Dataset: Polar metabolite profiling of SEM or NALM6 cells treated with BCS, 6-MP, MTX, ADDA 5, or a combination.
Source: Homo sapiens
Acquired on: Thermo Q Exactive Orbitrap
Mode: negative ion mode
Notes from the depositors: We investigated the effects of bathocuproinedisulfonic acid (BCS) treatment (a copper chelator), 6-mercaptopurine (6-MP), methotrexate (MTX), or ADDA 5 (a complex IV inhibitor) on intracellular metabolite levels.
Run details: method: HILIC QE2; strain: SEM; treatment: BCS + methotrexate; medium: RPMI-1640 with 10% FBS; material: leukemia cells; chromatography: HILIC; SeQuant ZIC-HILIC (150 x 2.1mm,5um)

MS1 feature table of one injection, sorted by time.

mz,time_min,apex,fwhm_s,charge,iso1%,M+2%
275.002,8.15,2.6e5,23,-,-,-
127.022,8.15,1.6e5,12,-,-,-
335.026,8.17,2.9e5,7,-,-,-
401.065,8.17,1.4e5,10,-,-,-
377.035,8.17,1.4e5,25,-,-,-
373.070,8.17,2.1e6,7,1,15,-
153.032,8.17,4.4e5,13,-,-,-
366.073,8.17,2.2e5,9,-,-,-
315.034,8.17,1.9e5,15,-,-,-
275.022,8.17,1.8e5,12,-,-,-
82.030,8.17,1.7e5,28,-,-,-
95.980,8.17,1.4e5,9,-,-,-
312.001,8.17,1.3e5,12,-,-,-
369.013,8.19,1.7e6,16,1,13,-
367.069,8.19,7.8e5,9,1,12,-
372.073,8.19,5.6e5,8,-,-,-
335.023,8.19,4.7e5,6,-,-,-
446.991,8.19,4.6e5,14,-,-,-
109.042,8.19,1.2e6,12,-,-,-
212.076,8.19,1.1e6,69,-,-,-
157.063,8.19,6.9e5,13,-,-,-
246.062,8.19,6.9e5,12,-,-,-
163.020,8.19,5.6e5,7,-,-,-
375.086,8.19,3.3e5,9,-,-,-
318.083,8.19,3.3e5,25,-,-,-
91.022,8.19,3.1e5,53,-,-,-
366.087,8.19,2.5e5,10,-,-,-
351.003,8.19,2.4e5,20,-,-,-
156.031,8.19,2.1e5,40,-,-,-
202.050,8.19,1.9e5,10,-,-,-
387.066,8.19,1.8e5,9,-,-,-
322.078,8.19,1.7e5,16,-,-,-
163.015,8.19,1.5e5,13,-,-,-
114.021,8.19,1.4e5,7,-,-,-
353.009,8.21,1.2e6,12,1,15,2
262.018,8.21,5.1e5,11,1,22,-
349.014,8.21,4.2e5,11,1,18,-
328.014,8.21,2.2e5,12,-,-,-
195.052,8.22,2.0e6,15,-,-,-
345.075,8.22,6.0e5,9,-,-,-
76.970,8.22,2.6e5,60,-,-,-
138.969,8.22,1.9e5,15,-,-,-
185.058,8.22,1.8e5,6,-,-,-
344.078,8.22,1.8e5,7,-,-,-
185.113,8.22,1.7e5,48,-,-,-
202.073,8.22,1.6e5,9,-,-,-
305.024,8.24,3.6e5,10,1,24,-
365.084,8.24,1.4e6,10,-,-,-
117.021,8.24,1.2e6,7,-,-,-
163.019,8.24,9.8e5,12,-,-,-
163.017,8.24,4.9e5,22,-,-,-
219.052,8.24,4.4e5,13,-,-,-
293.069,8.24,4.0e5,11,-,-,-
428.095,8.24,3.8e5,19,1,24,-
174.014,8.24,3.7e5,28,-,-,-
515.035,8.24,3.7e5,15,-,-,-
181.073,8.24,3.4e5,12,-,-,-
176.057,8.24,3.3e5,9,-,-,-
219.176,8.24,2.9e5,53,-,-,-
124.989,8.24,2.0e5,34,-,-,-
392.095,8.24,2.0e5,11,-,-,-
339.074,8.26,2.0e6,9,1,15,2
211.002,8.27,1.8e6,12,-,-,-
71.014,8.27,1.3e6,9,-,-,-
338.078,8.27,5.8e5,8,-,-,-
258.023,8.27,4.7e5,9,-,-,-
106.997,8.27,4.3e5,25,-,-,-
371.029,8.27,3.9e5,12,-,-,-
185.970,8.27,3.3e5,25,-,-,-
134.991,8.27,3.1e5,6,-,-,-
342.021,8.27,2.6e5,9,-,-,-
108.005,8.27,2.3e5,20,-,-,-
331.078,8.27,2.1e5,16,-,-,-
226.048,8.27,1.7e5,13,-,-,-
431.058,8.27,1.6e5,4,-,-,-
262.062,8.29,6.4e5,10,-,-,-
343.034,8.29,2.9e5,10,-,-,-
351.055,8.29,2.6e5,10,-,-,-
135.025,8.29,1.8e6,7,-,-,-
329.073,8.29,8.4e5,10,-,-,-
202.037,8.29,7.7e5,41,-,-,-
155.001,8.29,5.0e5,18,-,-,-
418.996,8.29,4.0e5,13,1,9,-
322.994,8.29,3.5e5,8,-,-,-
247.027,8.29,2.8e5,6,-,-,-
279.066,8.29,2.0e5,6,-,-,-
325.023,8.29,1.9e5,8,-,-,-
567.049,8.29,1.8e5,10,-,-,-
489.055,8.29,1.7e5,4,-,-,-
353.019,8.29,1.7e5,9,-,-,-
237.125,8.29,1.4e5,4,-,-,-
341.018,8.31,1.9e6,11,-,-,-
316.991,8.31,1.7e6,13,1,8,-
295.013,8.31,3.6e5,9,-,-,-
282.061,8.31,1.5e5,9,-,-,-
313.023,8.32,1.5e6,9,1,8,-
349.039,8.32,1.2e6,16,-,-,-
355.052,8.32,1.1e6,23,1,14,-
321.045,8.32,1.0e6,11,-,-,-
664.119,8.32,7.9e5,12,-,-,-
